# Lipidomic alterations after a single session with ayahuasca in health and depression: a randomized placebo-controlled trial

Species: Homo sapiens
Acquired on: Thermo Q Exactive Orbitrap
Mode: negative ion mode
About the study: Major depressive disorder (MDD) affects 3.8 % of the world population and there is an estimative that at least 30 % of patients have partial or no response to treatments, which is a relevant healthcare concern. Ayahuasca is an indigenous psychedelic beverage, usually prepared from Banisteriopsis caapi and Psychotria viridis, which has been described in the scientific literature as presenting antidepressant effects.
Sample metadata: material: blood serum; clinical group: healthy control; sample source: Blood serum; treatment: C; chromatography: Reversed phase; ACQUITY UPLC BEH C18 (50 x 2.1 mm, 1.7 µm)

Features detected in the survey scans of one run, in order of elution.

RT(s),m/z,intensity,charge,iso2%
495,126.987,1.1e5,-,-
495,474.853,1.1e5,-,-
495,197.020,1.0e5,-,-
495,117.072,1.0e5,-,-
496,833.519,3.5e5,-,-
496,375.996,1.9e5,-,-
496,199.134,1.8e5,-,-
496,209.004,1.8e5,-,-
496,315.145,1.8e5,-,-
496,495.442,1.3e5,-,-
496,312.899,9.4e4,-,-
497,217.014,2.7e5,-,-
497,369.301,2.3e5,-,-
497,345.155,2.0e5,-,-
497,270.252,1.7e5,-,-
498,242.221,3.4e5,-,-
498,183.033,2.1e5,-,-
498,116.080,1.9e5,-,-
498,243.124,1.9e5,-,-
498,331.176,1.7e5,-,-
498,112.002,1.4e5,-,-
498,312.299,1.3e5,-,-
499,135.045,2.4e5,-,-
499,271.228,1.7e5,-,-
499,465.214,1.7e5,-,-
499,648.514,1.3e5,-,-
499,407.294,1.1e5,-,-
499,843.589,3.1e5,-,-
499,187.097,2.6e5,-,-
499,641.261,2.3e5,-,-
499,775.613,2.2e5,-,-
499,331.140,2.0e5,-,-
499,525.309,1.9e5,-,-
499,529.269,1.8e5,-,-
499,441.018,1.7e5,-,-
499,816.575,1.6e5,-,-
499,229.108,1.6e5,-,-
499,364.986,1.4e5,-,-
499,685.526,1.4e5,-,-
499,201.077,1.4e5,-,-
